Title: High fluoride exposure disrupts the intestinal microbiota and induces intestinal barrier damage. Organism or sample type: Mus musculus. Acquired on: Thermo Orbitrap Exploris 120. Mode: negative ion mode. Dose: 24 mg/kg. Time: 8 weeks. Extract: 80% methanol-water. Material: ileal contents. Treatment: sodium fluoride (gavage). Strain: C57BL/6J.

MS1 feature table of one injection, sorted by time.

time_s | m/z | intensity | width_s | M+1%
264 | 573.7888 | 2.0e6 | 2 | 66
264 | 589.3136 | 7.6e5 | 2 | 35
264 | 539.3215 | 5.5e5 | 3 | 37
264 | 582.2495 | 5.4e5 | 5 | -
264 | 521.3234 | 4.2e5 | 2 | -
264 | 605.2531 | 4.9e5 | 4 | 56
264 | 663.3580 | 4.6e5 | 3 | -
264 | 809.4313 | 4.6e5 | 2 | 43
264 | 192.9284 | 4.5e5 | 12 | -
264 | 544.7772 | 3.6e5 | 2 | -
264 | 539.1946 | 5.0e5 | 2 | -
264 | 421.2585 | 2.8e6 | 3 | 33
264 | 286.6033 | 1.1e6 | 13 | -
264 | 457.2354 | 5.8e5 | 2 | 32
264 | 493.3161 | 5.2e5 | 3 | -
265 | 556.3306 | 9.8e5 | 11 | -
265 | 590.2452 | 7.0e5 | 4 | -
265 | 215.1286 | 5.0e5 | 2 | -
265 | 481.3162 | 4.8e5 | 4 | 44
265 | 341.1961 | 4.2e5 | 4 | -
265 | 425.1663 | 1.0e6 | 5 | 25
265 | 507.7492 | 1.0e6 | 4 | 55
265 | 448.3061 | 6.6e5 | 2 | 35
265 | 486.2699 | 5.1e5 | 5 | -
265 | 687.3309 | 5.0e5 | 4 | -
265 | 508.2733 | 3.8e5 | 8 | -
265 | 459.2511 | 1.9e6 | 7 | 37
265 | 541.2101 | 1.3e6 | 6 | 37
265 | 909.5017 | 9.5e5 | 3 | 68
265 | 475.2665 | 9.2e5 | 3 | 27
265 | 712.9008 | 9.0e5 | 3 | 121
265 | 271.0607 | 8.4e5 | 2 | -
265 | 555.3181 | 7.3e5 | 5 | -
265 | 555.2103 | 6.0e5 | 3 | -
265 | 867.5372 | 5.4e5 | 3 | -
265 | 495.3326 | 4.6e5 | 4 | -
265 | 391.2477 | 3.7e5 | 2 | -
266 | 445.2530 | 1.5e6 | 3 | 39
266 | 444.2594 | 1.5e6 | 3 | -
266 | 847.5562 | 1.4e6 | 2 | 52
266 | 893.5071 | 1.4e6 | 3 | 49
266 | 922.5701 | 1.1e6 | 3 | 58
266 | 402.2308 | 9.3e5 | 4 | 21
266 | 906.5744 | 7.3e5 | 3 | 57
266 | 829.5444 | 6.7e5 | 3 | 66
266 | 720.8980 | 4.9e5 | 1 | 107
266 | 851.5429 | 4.8e5 | 2 | 76
266 | 670.2683 | 4.6e5 | 3 | -
266 | 693.3266 | 2.9e6 | 2 | 47
266 | 476.3007 | 2.7e6 | 3 | 28
266 | 543.2620 | 2.5e6 | 5 | -
266 | 525.2150 | 2.2e6 | 3 | -
266 | 394.2436 | 2.1e6 | 3 | 23
266 | 978.6268 | 1.5e6 | 3 | 54
266 | 755.5294 | 1.3e6 | 2 | 36
266 | 507.2049 | 1.0e6 | 3 | 46
266 | 635.7854 | 5.7e5 | 2 | 124
266 | 902.5962 | 5.6e5 | 3 | -
266 | 785.5664 | 4.7e5 | 2 | -
266 | 99.5031 | 4.6e5 | 2 | -
266 | 992.5056 | 4.2e5 | 3 | -
266 | 865.5228 | 4.2e5 | 3 | -
266 | 494.0865 | 4.0e5 | 2 | -
266 | 416.2464 | 3.8e5 | 3 | -
266 | 739.5350 | 3.3e6 | 2 | 44
266 | 431.6425 | 2.6e6 | 3 | 55
266 | 431.1731 | 2.1e6 | 3 | 27
266 | 587.1617 | 1.9e6 | 6 | -
266 | 462.7441 | 1.9e6 | 3 | 49
266 | 704.9032 | 1.2e6 | 2 | 76
266 | 539.0976 | 9.4e5 | 2 | -
266 | 666.8874 | 6.4e5 | 2 | -
266 | 938.5681 | 5.8e5 | 3 | 59
266 | 135.8945 | 5.6e5 | 9 | -
266 | 433.8802 | 5.3e5 | 3 | -
266 | 536.3221 | 4.7e5 | 2 | -
266 | 415.1785 | 4.6e5 | 3 | -
266 | 287.1049 | 4.6e5 | 3 | -
266 | 663.5032 | 3.7e5 | 1 | -
266 | 429.8860 | 1.7e6 | 3 | 17
266 | 757.2884 | 1.7e6 | 2 | 46
266 | 552.2993 | 1.6e6 | 6 | 39
266 | 449.1834 | 8.0e5 | 3 | 25
266 | 128.0099 | 6.3e5 | 23 | -
266 | 975.4803 | 4.9e5 | 4 | 87
267 | 462.2850 | 1.1e6 | 6 | -
267 | 925.6033 | 9.2e5 | 2 | 64
267 | 555.7783 | 7.7e5 | 2 | -
267 | 526.2182 | 7.6e5 | 3 | -
267 | 612.2614 | 5.3e5 | 4 | 54
267 | 787.3685 | 4.2e5 | 1 | -
267 | 937.5684 | 3.9e5 | 3 | -
267 | 305.0216 | 3.7e5 | 2 | -
267 | 242.1756 | 1.8e6 | 3 | 23
267 | 977.6178 | 1.6e6 | 2 | -
267 | 528.2992 | 1.4e6 | 4 | -
267 | 516.2903 | 1.0e6 | 2 | -
267 | 563.3224 | 1.0e6 | 2 | -
267 | 527.3218 | 7.4e5 | 2 | 29
267 | 329.0661 | 7.9e5 | 2 | -
267 | 993.6136 | 6.3e5 | 2 | 62
267 | 309.6424 | 5.5e5 | 19 | -
267 | 500.2927 | 4.7e5 | 3 | -
267 | 786.4327 | 4.6e5 | 3 | 102
267 | 402.1948 | 4.6e5 | 3 | -
267 | 901.5884 | 4.5e5 | 3 | -
267 | 619.3056 | 3.7e5 | 2 | -
268 | 581.7863 | 2.4e6 | 2 | 61
268 | 976.6124 | 5.4e5 | 1 | -
268 | 469.2256 | 5.3e5 | 6 | -
268 | 668.2518 | 5.3e5 | 2 | 64
268 | 589.1618 | 5.0e5 | 6 | 41
268 | 491.2382 | 3.7e5 | 3 | -
268 | 605.3083 | 1.6e6 | 3 | 38
268 | 581.2833 | 9.1e5 | 2 | -
268 | 687.2683 | 8.1e5 | 3 | 44
268 | 471.2407 | 4.7e5 | 5 | -
268 | 547.2687 | 4.4e5 | 6 | -
268 | 442.2799 | 8.0e5 | 4 | -
268 | 604.3038 | 4.8e5 | 2 | -
268 | 496.3267 | 3.9e5 | 2 | -
268 | 417.2485 | 1.7e6 | 3 | 21
268 | 508.3270 | 1.2e6 | 2 | 36
268 | 490.2442 | 9.4e5 | 3 | -
268 | 588.1635 | 6.7e5 | 5 | -
268 | 813.4624 | 4.4e5 | 3 | 55
269 | 373.2586 | 2.3e6 | 3 | 27
269 | 556.2957 | 8.8e5 | 5 | 42
269 | 509.2193 | 7.1e5 | 6 | -
269 | 551.3218 | 5.8e5 | 3 | -
269 | 251.0954 | 1.5e6 | 5 | -
269 | 475.2900 | 1.4e6 | 3 | -
269 | 377.1053 | 7.5e5 | 6 | 26
269 | 891.4916 | 6.9e5 | 3 | 58
269 | 393.1740 | 4.6e5 | 9 | -
269 | 523.1994 | 4.0e5 | 4 | 50
269 | 405.2640 | 2.6e6 | 3 | 27
269 | 817.4760 | 2.5e6 | 3 | 50
269 | 461.7364 | 2.3e6 | 3 | 39
269 | 392.2279 | 2.1e6 | 3 | 27
269 | 753.5144 | 9.6e5 | 3 | 46
269 | 490.0742 | 5.1e5 | 3 | -
269 | 545.2784 | 3.3e6 | 4 | 33
269 | 429.1577 | 1.8e6 | 3 | 30
269 | 659.4729 | 6.3e5 | 2 | 45
269 | 252.0728 | 4.7e5 | 6 | -
269 | 549.3055 | 4.4e5 | 3 | -
269 | 397.2199 | 3.8e5 | 3 | -
270 | 365.2091 | 2.9e6 | 3 | 21
270 | 279.7664 | 8.3e5 | 18 | 16
270 | 447.1685 | 8.0e5 | 4 | 30
270 | 489.3210 | 6.1e5 | 3 | -
270 | 492.0710 | 5.7e5 | 3 | -
270 | 503.3005 | 3.9e5 | 3 | -
270 | 515.3034 | 9.6e5 | 3 | 53
270 | 544.2628 | 7.2e5 | 7 | -
270 | 485.2904 | 6.9e5 | 4 | 38
270 | 301.2014 | 2.2e6 | 3 | 18
270 | 221.0850 | 1.2e6 | 13 | -
270 | 481.3160 | 5.5e5 | 3 | 39
270 | 311.1680 | 4.4e5 | 15 | -
270 | 571.2889 | 4.1e5 | 8 | -
271 | 112.9854 | 9.2e5 | 27 | -
271 | 515.2663 | 7.7e5 | 4 | -
271 | 513.2899 | 5.2e5 | 4 | -
271 | 607.4199 | 4.0e5 | 8 | -
271 | 499.2707 | 3.8e5 | 5 | -
271 | 952.5442 | 8.1e5 | 2 | 52
271 | 231.9311 | 6.0e5 | 16 | -
271 | 541.2644 | 4.5e5 | 2 | -
271 | 351.2166 | 7.1e5 | 6 | -
271 | 529.7723 | 6.4e5 | 2 | -
271 | 500.2779 | 6.2e5 | 2 | -
271 | 570.3095 | 5.7e5 | 8 | -
271 | 478.3159 | 4.8e5 | 3 | -
271 | 492.2420 | 3.8e5 | 4 | -
271 | 448.3060 | 3.2e6 | 3 | 32
271 | 564.2262 | 2.6e6 | 2 | 30
271 | 527.2671 | 1.6e6 | 6 | 32
272 | 831.5610 | 3.0e6 | 1 | 65
272 | 737.5190 | 2.2e6 | 2 | 57
272 | 475.2668 | 1.3e6 | 8 | -
272 | 687.3310 | 9.4e5 | 6 | 55
272 | 937.5672 | 4.4e5 | 4 | -
272 | 548.2306 | 4.2e5 | 2 | -
272 | 400.2692 | 3.7e5 | 3 | -
272 | 904.5594 | 1.4e6 | 3 | -
272 | 478.2930 | 1.0e6 | 18 | -
272 | 412.1367 | 9.9e5 | 3 | -
272 | 830.5499 | 6.6e5 | 3 | -
272 | 917.4918 | 6.2e5 | 6 | 53
272 | 922.5697 | 5.6e5 | 3 | 62
272 | 939.5851 | 5.1e5 | 6 | -
272 | 925.6023 | 4.2e5 | 2 | -
272 | 420.2414 | 4.2e5 | 4 | -
272 | 483.2953 | 3.9e5 | 1 | -
272 | 526.2179 | 3.2e6 | 3 | -
272 | 470.2751 | 2.1e6 | 3 | 32
272 | 113.3224 | 1.1e6 | 3 | -
272 | 341.0726 | 7.8e5 | 2 | -
272 | 500.2533 | 7.8e5 | 5 | -
272 | 497.3111 | 7.6e5 | 6 | -
272 | 505.2098 | 6.8e5 | 3 | -
272 | 933.5005 | 6.4e5 | 2 | 67
272 | 915.4898 | 5.1e5 | 3 | -
272 | 594.2129 | 4.2e5 | 7 | -
272 | 203.8940 | 3.8e5 | 2 | -
272 | 113.0241 | 3.7e5 | 22 | -
273 | 365.0326 | 1.9e6 | 4 | -
273 | 525.3023 | 8.3e5 | 19 | -
273 | 611.4233 | 4.7e5 | 2 | -
273 | 843.5254 | 4.4e5 | 2 | 112
273 | 537.3030 | 4.2e5 | 7 | -
273 | 573.3068 | 3.8e5 | 4 | -
273 | 128.0351 | 3.8e5 | 10 | -
273 | 90.1711 | 1.6e6 | 2 | -
273 | 905.5656 | 8.8e5 | 4 | -
273 | 561.3103 | 6.9e5 | 7 | -
273 | 568.1210 | 6.7e5 | 4 | -
273 | 826.5558 | 4.3e5 | 2 | 75
273 | 856.5914 | 4.1e5 | 2 | -
273 | 438.9771 | 3.9e5 | 4 | -
273 | 90.6172 | 1.5e6 | 1 | -
273 | 90.2829 | 8.1e5 | 2 | -
273 | 412.6385 | 6.4e5 | 3 | -
273 | 453.5280 | 5.0e5 | 2 | -
273 | 570.1176 | 4.6e5 | 4 | -
273 | 453.0310 | 4.1e5 | 2 | -
273 | 616.7808 | 4.0e5 | 2 | -
273 | 702.8869 | 1.4e6 | 2 | 86
273 | 829.5454 | 1.2e6 | 3 | -
273 | 907.0294 | 8.5e5 | 2 | 59
273 | 533.3095 | 4.8e5 | 3 | -
273 | 893.5748 | 4.4e5 | 3 | -
273 | 496.2954 | 4.1e5 | 3 | -
274 | 891.4914 | 2.1e6 | 2 | 59
274 | 498.7438 | 1.3e6 | 3 | 56
274 | 466.2438 | 8.5e5 | 2 | -
274 | 602.2492 | 4.1e5 | 2 | -
274 | 503.1729 | 1.5e6 | 3 | 45
274 | 327.2168 | 1.2e6 | 3 | -
274 | 441.2218 | 1.0e6 | 2 | 32
274 | 601.2463 | 6.1e5 | 2 | -
274 | 833.5165 | 5.8e5 | 3 | 60
274 | 847.5109 | 5.7e5 | 2 | 86
274 | 452.3009 | 5.0e5 | 2 | -
274 | 331.2483 | 4.9e5 | 6 | -
274 | 607.1293 | 4.7e5 | 7 | -
274 | 465.3217 | 4.2e5 | 6 | -
274 | 405.2649 | 3.0e6 | 2 | 29
274 | 957.5043 | 1.8e6 | 3 | 46
274 | 197.8076 | 1.2e6 | 2 | -
274 | 195.8106 | 1.1e6 | 2 | -
274 | 440.2286 | 1.0e6 | 2 | -
274 | 523.1998 | 9.3e5 | 2 | 38
274 | 441.2401 | 8.4e5 | 2 | -
274 | 476.2707 | 4.9e5 | 6 | -
274 | 509.3108 | 4.2e5 | 3 | -
274 | 547.7807 | 3.7e5 | 3 | -
275 | 547.3263 | 1.1e6 | 2 | 44
275 | 691.4779 | 7.8e5 | 1 | -
275 | 568.3275 | 7.5e5 | 3 | -
275 | 461.2896 | 6.9e5 | 2 | -
275 | 902.5437 | 5.9e5 | 2 | -
275 | 511.3271 | 4.6e5 | 2 | -
275 | 323.1985 | 2.0e6 | 2 | 23
275 | 487.3052 | 2.0e6 | 2 | 38
275 | 569.3314 | 7.9e5 | 3 | -
275 | 557.2057 | 5.1e5 | 7 | -
275 | 350.2175 | 3.8e5 | 2 | -
275 | 517.2812 | 3.7e5 | 2 | -
275 | 911.5002 | 1.4e6 | 3 | 66
275 | 387.1470 | 1.2e6 | 3 | 28
275 | 500.2928 | 8.5e5 | 4 | -
275 | 428.2099 | 3.6e5 | 2 | -
275 | 453.2507 | 1.7e6 | 2 | 33
275 | 837.5485 | 1.6e6 | 3 | 42
275 | 527.2193 | 8.0e5 | 3 | -
275 | 896.5931 | 6.3e5 | 2 | -
276 | 906.5745 | 2.1e6 | 4 | 60
276 | 425.2887 | 1.2e6 | 3 | -
276 | 90.8423 | 1.1e6 | 2 | -
276 | 910.0503 | 9.4e5 | 2 | -
276 | 113.3224 | 8.7e5 | 3 | -
276 | 439.1785 | 5.3e5 | 13 | -
276 | 843.5247 | 5.1e5 | 2 | 84
276 | 549.3067 | 3.7e5 | 3 | -
276 | 90.6172 | 1.5e6 | 2 | -
276 | 783.4708 | 1.0e6 | 3 | 43
276 | 109.7246 | 9.8e5 | 2 | -
276 | 815.0608 | 6.9e5 | 2 | -
276 | 520.3629 | 3.9e5 | 2 | -
276 | 767.8744 | 1.7e6 | 3 | 107
276 | 972.0188 | 9.6e5 | 3 | 81
276 | 389.1627 | 6.1e5 | 4 | -
276 | 679.2516 | 5.4e5 | 1 | -
276 | 257.0814 | 5.3e5 | 2 | -
276 | 523.2205 | 5.2e5 | 2 | -
276 | 483.2950 | 4.1e5 | 3 | -
276 | 297.1284 | 4.1e5 | 1 | -
276 | 498.3130 | 3.9e5 | 3 | -
276 | 453.2075 | 3.9e5 | 3 | -
277 | 109.7251 | 1.3e6 | 2 | -
277 | 109.8366 | 6.2e5 | 3 | -
277 | 887.6070 | 4.8e5 | 1 | -
277 | 493.2644 | 5.0e5 | 3 | -
277 | 578.2426 | 4.9e5 | 3 | 55
277 | 886.6027 | 4.5e5 | 2 | -
277 | 104.6132 | 4.0e5 | 2 | -
277 | 481.3153 | 4.0e5 | 3 | -
277 | 455.1546 | 3.9e5 | 2 | -
277 | 392.2279 | 3.9e5 | 3 | -
277 | 478.3163 | 2.9e6 | 3 | 30
277 | 373.1319 | 2.6e6 | 6 | -
277 | 423.2739 | 1.5e6 | 3 | 39
277 | 555.2108 | 1.2e6 | 8 | 32
277 | 538.3199 | 7.8e5 | 4 | -
277 | 538.2835 | 1.5e6 | 3 | -
277 | 801.5514 | 1.1e6 | 1 | 40
277 | 927.4940 | 6.1e5 | 2 | -
277 | 536.2980 | 6.1e5 | 8 | -
277 | 378.1828 | 4.3e5 | 4 | -
278 | 768.8773 | 8.1e5 | 4 | 53
278 | 429.1575 | 7.3e5 | 2 | -
278 | 483.2722 | 4.3e5 | 9 | -
278 | 593.3592 | 3.7e5 | 3 | -
278 | 978.6270 | 1.6e6 | 3 | 65
278 | 316.6318 | 7.9e5 | 3 | -
278 | 501.2857 | 5.0e5 | 3 | 30
278 | 374.1344 | 5.0e5 | 5 | -
278 | 365.2090 | 4.9e5 | 3 | -
278 | 491.2643 | 4.2e5 | 1 | -
278 | 393.2636 | 2.8e6 | 2 | 21
278 | 554.3476 | 1.8e6 | 2 | -
278 | 136.8913 | 1.4e6 | 6 | -
278 | 541.3023 | 1.2e6 | 4 | -
278 | 439.2688 | 1.1e6 | 2 | 29
278 | 606.3189 | 1.1e6 | 2 | -
278 | 475.1094 | 8.0e5 | 3 | 43
278 | 463.3053 | 6.2e5 | 2 | -
278 | 539.2869 | 5.6e5 | 4 | -
278 | 503.3367 | 5.1e5 | 3 | 39
278 | 509.3108 | 4.8e5 | 1 | -
278 | 471.2414 | 4.5e5 | 4 | -
278 | 315.6242 | 4.2e5 | 4 | -
278 | 192.9284 | 3.8e5 | 1 | -
278 | 670.2680 | 1.7e6 | 2 | 45
278 | 582.2918 | 4.9e5 | 1 | 64
278 | 776.5126 | 4.8e5 | 3 | -
278 | 607.4204 | 4.4e5 | 1 | -
278 | 199.8047 | 3.9e5 | 1 | -
279 | 473.2512 | 1.5e6 | 1 | -
279 | 197.8075 | 9.2e5 | 1 | -
279 | 195.8104 | 8.6e5 | 1 | -
279 | 491.7539 | 8.3e5 | 1 | -
279 | 217.8534 | 7.7e5 | 7 | -
279 | 661.2748 | 7.5e5 | 15 | -
279 | 277.7695 | 6.0e5 | 1 | -
279 | 480.2779 | 5.5e5 | 2 | -
279 | 279.7664 | 4.9e5 | 1 | -
279 | 847.5117 | 3.2e6 | 1 | 54
279 | 833.5164 | 1.4e6 | 2 | -
279 | 893.5070 | 1.2e6 | 1 | 80
279 | 799.5358 | 1.1e6 | 1 | -
279 | 809.5188 | 9.7e5 | 1 | -
279 | 902.5440 | 8.0e5 | 1 | -
279 | 884.5871 | 5.9e5 | 1 | -
279 | 735.5037 | 5.9e5 | 1 | -
279 | 495.2951 | 5.6e5 | 5 | -
279 | 871.5849 | 5.3e5 | 2 | -
279 | 904.5598 | 2.8e6 | 2 | 56
279 | 907.0279 | 1.4e6 | 1 | 79
279 | 202.8862 | 6.6e5 | 1 | -
279 | 503.1942 | 6.2e5 | 2 | -
279 | 452.2311 | 5.6e5 | 2 | -
279 | 510.2890 | 5.1e5 | 8 | -
279 | 101.3169 | 5.0e5 | 1 | -
280 | 90.1693 | 2.2e6 | 2 | -
280 | 812.6377 | 1.3e6 | 2 | -
280 | 931.4858 | 9.2e5 | 3 | -
280 | 112.8184 | 6.1e5 | 2 | -
280 | 520.2425 | 4.5e5 | 1 | -
280 | 202.8809 | 3.9e5 | 1 | -
280 | 132.9232 | 2.6e6 | 3 | -
280 | 468.2592 | 1.4e6 | 3 | 37
280 | 835.5320 | 1.0e6 | 2 | -
280 | 203.3900 | 9.7e5 | 3 | -
280 | 852.5326 | 1.4e6 | 2 | -
280 | 695.8968 | 1.2e6 | 3 | -
281 | 909.5477 | 1.1e6 | 3 | -
281 | 611.4227 | 7.8e5 | 2 | -
281 | 829.5454 | 7.4e5 | 4 | -
281 | 146.9215 | 6.2e5 | 4 | -
281 | 203.6408 | 5.6e5 | 2 | -
281 | 962.6356 | 5.6e5 | 3 | -
281 | 854.5434 | 5.3e5 | 3 | -
281 | 555.3187 | 8.4e5 | 8 | -
281 | 471.2786 | 6.6e5 | 3 | -
281 | 203.3842 | 5.3e5 | 3 | -
281 | 441.1949 | 5.1e5 | 4 | -
